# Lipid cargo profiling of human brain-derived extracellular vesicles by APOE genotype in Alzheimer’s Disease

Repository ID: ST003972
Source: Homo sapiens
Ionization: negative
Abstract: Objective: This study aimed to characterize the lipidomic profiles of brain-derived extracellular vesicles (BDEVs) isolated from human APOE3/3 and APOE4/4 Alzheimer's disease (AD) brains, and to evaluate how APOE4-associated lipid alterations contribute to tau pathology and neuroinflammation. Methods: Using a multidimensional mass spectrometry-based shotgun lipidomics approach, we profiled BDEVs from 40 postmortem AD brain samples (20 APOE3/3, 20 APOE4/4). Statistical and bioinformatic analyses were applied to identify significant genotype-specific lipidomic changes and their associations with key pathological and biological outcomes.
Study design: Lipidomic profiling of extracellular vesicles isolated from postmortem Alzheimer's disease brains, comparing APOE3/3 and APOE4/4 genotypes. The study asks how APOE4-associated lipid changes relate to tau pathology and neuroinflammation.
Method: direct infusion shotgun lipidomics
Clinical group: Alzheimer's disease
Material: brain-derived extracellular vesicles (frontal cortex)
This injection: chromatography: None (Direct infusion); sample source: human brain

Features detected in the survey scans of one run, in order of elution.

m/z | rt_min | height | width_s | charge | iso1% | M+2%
765.528 | 1.58 | 6.4e4 | 3 | - | - | -
917.930 | 1.58 | 6.4e4 | 4 | - | - | -
660.555 | 1.58 | 6.0e4 | 5 | - | - | -
933.925 | 1.58 | 5.7e4 | 4 | - | - | -
827.562 | 1.58 | 5.6e4 | 3 | - | - | -
681.579 | 1.58 | 5.0e4 | 5 | - | - | -
710.623 | 1.58 | 4.8e4 | 7 | - | - | -
824.939 | 1.58 | 4.7e4 | 8 | - | - | -
856.932 | 1.58 | 4.7e4 | 5 | - | - | -
556.305 | 1.58 | 4.1e4 | 6 | - | - | -
822.635 | 1.59 | 4.8e4 | 5 | - | - | -
627.533 | 1.59 | 3.7e4 | 4 | - | - | -
678.910 | 1.62 | 3.7e4 | 4 | - | - | -
721.504 | 1.63 | 1.4e5 | 2 | - | - | -
774.530 | 1.63 | 1.4e5 | 2 | - | - | -
802.525 | 1.63 | 1.4e5 | 2 | - | - | -
791.557 | 1.63 | 1.4e5 | 5 | - | - | -
674.486 | 1.63 | 1.2e5 | 2 | - | - | -
933.536 | 1.63 | 1.2e5 | 5 | - | - | -
748.502 | 1.63 | 1.1e5 | 2 | - | - | -
934.667 | 1.63 | 1.1e5 | 7 | 1 | 57 | -
867.596 | 1.63 | 1.1e5 | 7 | - | - | -
862.611 | 1.63 | 1.0e5 | 7 | - | - | -
599.321 | 1.63 | 9.7e4 | 4 | - | - | -
767.544 | 1.63 | 9.6e4 | 7 | - | - | -
752.561 | 1.63 | 8.7e4 | 6 | - | - | -
900.625 | 1.63 | 8.5e4 | 6 | - | - | -
729.564 | 1.63 | 8.3e4 | 7 | - | - | -
682.509 | 1.63 | 6.5e4 | 6 | - | - | -
752.502 | 1.63 | 6.5e4 | 2 | - | - | -
875.613 | 1.63 | 5.7e4 | 4 | - | - | -
850.667 | 1.63 | 5.6e4 | 5 | - | - | -
943.429 | 1.63 | 5.2e4 | 5 | - | - | -
760.551 | 1.63 | 5.0e4 | 10 | - | - | -
877.629 | 1.64 | 1.5e5 | 5 | - | - | -
862.637 | 1.64 | 1.5e5 | 6 | - | - | -
798.553 | 1.64 | 1.4e5 | 5 | - | - | -
914.640 | 1.64 | 1.4e5 | 4 | - | - | -
879.608 | 1.64 | 1.2e5 | 6 | - | - | -
701.532 | 1.64 | 1.0e5 | 7 | - | - | -
856.538 | 1.64 | 1.0e5 | 5 | - | - | -
875.659 | 1.64 | 9.7e4 | 5 | - | - | -
902.607 | 1.64 | 8.9e4 | 5 | - | - | -
822.563 | 1.64 | 8.8e4 | 6 | - | - | -
791.543 | 1.64 | 8.1e4 | 10 | - | - | -
819.493 | 1.64 | 5.8e4 | 10 | - | - | -
686.605 | 1.64 | 5.7e4 | 14 | - | - | -
653.493 | 1.64 | 5.3e4 | 10 | - | - | -
652.480 | 1.64 | 5.2e4 | 9 | - | - | -
582.285 | 1.64 | 5.1e4 | 6 | - | - | -
604.952 | 1.64 | 4.4e4 | 18 | - | - | -
724.530 | 1.66 | 4.4e4 | 9 | - | - | -
774.544 | 1.67 | 1.2e5 | 9 | - | - | -
743.544 | 1.67 | 1.1e5 | 7 | - | - | -
819.519 | 1.67 | 1.1e5 | 4 | - | - | -
859.935 | 1.67 | 1.1e5 | 5 | - | - | -
751.529 | 1.67 | 9.2e4 | 6 | - | - | -
619.919 | 1.67 | 7.9e4 | 3 | - | - | -
577.457 | 1.67 | 6.6e4 | 3 | - | - | -
900.526 | 1.67 | 5.5e4 | 10 | - | - | -
881.521 | 1.67 | 4.9e4 | 5 | - | - | -
887.612 | 1.67 | 1.5e5 | 5 | - | - | -
700.502 | 1.67 | 1.3e5 | 2 | - | - | -
874.610 | 1.67 | 1.1e5 | 5 | - | - | -
901.547 | 1.67 | 1.0e5 | 5 | - | - | -
882.514 | 1.67 | 1.0e5 | 5 | - | - | -
772.551 | 1.67 | 9.5e4 | 7 | - | - | -
769.572 | 1.67 | 8.7e4 | 2 | - | - | -
898.510 | 1.67 | 8.5e4 | 5 | - | - | -
949.531 | 1.67 | 8.3e4 | 10 | - | - | -
686.271 | 1.67 | 7.9e4 | 5 | - | - | -
810.566 | 1.67 | 5.4e4 | 6 | - | - | -
863.615 | 1.67 | 5.4e4 | 4 | - | - | -
620.946 | 1.67 | 4.5e4 | 6 | - | - | -
661.548 | 1.69 | 3.7e4 | 5 | - | - | -
822.635 | 1.70 | 2.8e4 | 4 | - | - | -
746.513 | 1.71 | 4.1e4 | 6 | - | - | -
551.956 | 1.71 | 4.0e4 | 4 | - | - | -
835.647 | 1.71 | 3.2e4 | 4 | - | - | -
703.507 | 1.73 | 3.7e4 | 8 | - | - | -
627.454 | 1.73 | 3.5e4 | 5 | - | - | -
823.531 | 1.75 | 5.2e4 | 5 | - | - | -
949.567 | 1.75 | 3.6e4 | 4 | - | - | -
560.591 | 1.76 | 4.6e4 | 5 | - | - | -
688.951 | 1.78 | 3.1e4 | 6 | - | - | -
797.566 | 1.79 | 1.5e5 | 6 | - | - | -
809.518 | 1.79 | 1.3e5 | 6 | - | - | -
863.640 | 1.79 | 1.1e5 | 3 | - | - | -
739.005 | 1.79 | 1.1e5 | 3 | - | - | -
699.981 | 1.79 | 9.6e4 | 6 | - | - | -
674.268 | 1.79 | 9.5e4 | 6 | - | - | -
752.560 | 1.79 | 9.5e4 | 7 | - | - | -
894.626 | 1.79 | 9.0e4 | 6 | - | - | -
740.012 | 1.79 | 8.6e4 | 6 | - | - | -
842.628 | 1.79 | 7.7e4 | 8 | - | - | -
757.503 | 1.79 | 7.6e4 | 8 | - | - | -
812.510 | 1.79 | 7.4e4 | 6 | - | - | -
643.555 | 1.79 | 7.3e4 | 24 | - | - | -
807.503 | 1.79 | 7.2e4 | 6 | - | - | -
723.480 | 1.79 | 7.0e4 | 7 | - | - | -
822.529 | 1.79 | 6.8e4 | 8 | - | - | -
727.474 | 1.79 | 6.3e4 | 8 | - | - | -
810.566 | 1.79 | 6.1e4 | 7 | - | - | -
765.553 | 1.79 | 6.0e4 | 9 | - | - | -
893.432 | 1.79 | 5.7e4 | 9 | - | - | -
868.606 | 1.79 | 5.1e4 | 6 | - | - | -
630.208 | 1.79 | 4.9e4 | 8 | - | - | -
959.928 | 1.79 | 4.8e4 | 8 | - | - | -
889.673 | 1.80 | 1.2e5 | 6 | - | - | -
727.493 | 1.80 | 7.5e4 | 10 | - | - | -
860.674 | 1.80 | 6.9e4 | 21 | - | - | -
726.481 | 1.80 | 6.8e4 | 19 | - | - | -
862.555 | 1.81 | 1.4e5 | 6 | - | - | -
833.519 | 1.81 | 1.3e5 | 5 | - | - | -
932.523 | 1.81 | 1.1e5 | 6 | - | - | -
910.555 | 1.81 | 1.0e5 | 6 | - | - | -
619.918 | 1.81 | 8.6e4 | 6 | - | - | -
775.534 | 1.81 | 8.1e4 | 7 | - | - | -
585.435 | 1.81 | 7.5e4 | 4 | - | - | -
934.540 | 1.81 | 7.3e4 | 7 | - | - | -
859.535 | 1.81 | 7.2e4 | 5 | - | - | -
830.521 | 1.81 | 7.1e4 | 6 | - | - | -
914.586 | 1.81 | 6.7e4 | 6 | - | - | -
930.636 | 1.81 | 6.5e4 | 8 | - | - | -
658.239 | 1.81 | 6.5e4 | 8 | 3 | 95 | -
836.621 | 1.81 | 6.4e4 | 7 | - | - | -
694.476 | 1.81 | 6.3e4 | 5 | - | - | -
875.613 | 1.81 | 6.1e4 | 6 | - | - | -
891.926 | 1.81 | 6.1e4 | 4 | - | - | -
725.514 | 1.81 | 6.0e4 | 5 | - | - | -
691.947 | 1.81 | 6.0e4 | 7 | - | - | -
676.443 | 1.81 | 5.5e4 | 3 | - | - | -
710.624 | 1.81 | 5.5e4 | 16 | - | - | -
779.521 | 1.81 | 5.2e4 | 7 | - | - | -
729.545 | 1.81 | 5.1e4 | 6 | - | - | -
832.550 | 1.81 | 8.9e4 | 7 | - | - | -
849.549 | 1.82 | 1.0e5 | 6 | - | - | -
832.645 | 1.82 | 9.6e4 | 7 | - | - | -
752.501 | 1.82 | 8.7e4 | 7 | - | - | -
819.519 | 1.82 | 8.0e4 | 5 | - | - | -
800.507 | 1.82 | 7.0e4 | 5 | - | - | -
558.956 | 1.82 | 6.3e4 | 5 | - | - | -
910.940 | 1.82 | 5.8e4 | 10 | - | - | -
606.890 | 1.82 | 5.3e4 | 15 | - | - | -
698.974 | 1.82 | 5.2e4 | 10 | - | - | -
990.927 | 1.82 | 5.1e4 | 10 | - | - | -
817.936 | 1.82 | 5.0e4 | 8 | - | - | -
681.579 | 1.82 | 4.9e4 | 7 | - | - | -
620.945 | 1.82 | 4.8e4 | 6 | - | - | -
592.363 | 1.82 | 4.7e4 | 7 | - | - | -
822.634 | 1.82 | 4.6e4 | 4 | - | - | -
860.537 | 1.83 | 5.3e4 | 7 | - | - | -
590.952 | 1.83 | 5.3e4 | 15 | - | - | -
724.530 | 1.83 | 4.8e4 | 6 | - | - | -
697.611 | 1.83 | 4.0e4 | 13 | - | - | -
604.516 | 1.84 | 9.2e4 | 7 | - | - | -
722.512 | 1.84 | 6.7e4 | 6 | - | - | -
742.498 | 1.84 | 6.5e4 | 16 | - | - | -
904.951 | 1.84 | 5.8e4 | 16 | - | - | -
934.945 | 1.84 | 5.7e4 | 6 | - | - | -
709.441 | 1.84 | 5.6e4 | 8 | - | - | -
661.548 | 1.84 | 5.2e4 | 5 | - | - | -
672.882 | 1.84 | 4.6e4 | 4 | - | - | -
835.647 | 1.84 | 4.5e4 | 4 | - | - | -
848.545 | 1.85 | 1.3e5 | 7 | - | - | -
581.435 | 1.85 | 1.0e5 | 6 | - | - | -
586.316 | 1.85 | 1.0e5 | 7 | - | - | -
670.592 | 1.85 | 9.8e4 | 6 | - | - | -
711.981 | 1.85 | 9.5e4 | 8 | - | - | -
803.564 | 1.85 | 9.1e4 | 6 | - | - | -
836.582 | 1.85 | 9.0e4 | 6 | - | - | -
850.637 | 1.85 | 8.4e4 | 7 | - | - | -
556.305 | 1.85 | 6.6e4 | 4 | - | - | -
858.626 | 1.85 | 6.4e4 | 7 | - | - | -
794.951 | 1.85 | 6.4e4 | 6 | - | - | -
881.521 | 1.85 | 6.0e4 | 8 | - | - | -
796.515 | 1.85 | 5.5e4 | 5 | - | - | -
867.933 | 1.85 | 5.4e4 | 5 | - | - | -
608.953 | 1.85 | 5.0e4 | 6 | - | - | -
622.373 | 1.85 | 4.9e4 | 4 | - | - | -
769.504 | 1.85 | 4.8e4 | 6 | - | - | -
746.511 | 1.85 | 4.8e4 | 6 | - | - | -
734.943 | 1.85 | 4.6e4 | 8 | - | - | -
854.502 | 1.86 | 5.0e4 | 6 | - | - | -
594.342 | 1.86 | 4.5e4 | 5 | - | - | -
823.566 | 1.86 | 3.7e4 | 7 | - | - | -
793.439 | 1.87 | 5.0e4 | 4 | - | - | -
715.004 | 1.88 | 3.0e4 | 4 | - | - | -
768.958 | 1.89 | 2.9e4 | 4 | - | - | -
954.844 | 1.89 | 2.6e4 | 5 | - | - | -
562.588 | 1.92 | 3.9e4 | 10 | - | - | -
686.605 | 1.94 | 4.5e4 | 5 | - | - | -
653.493 | 1.94 | 3.7e4 | 9 | - | - | -
865.577 | 1.94 | 3.6e4 | 8 | - | - | -
660.555 | 1.94 | 3.3e4 | 5 | - | - | -
765.553 | 1.94 | 3.2e4 | 6 | - | - | -
827.563 | 1.94 | 3.0e4 | 5 | - | - | -
694.475 | 1.95 | 5.1e4 | 3 | - | - | -
784.507 | 1.95 | 4.3e4 | 6 | - | - | -
574.958 | 1.95 | 3.7e4 | 6 | - | - | -
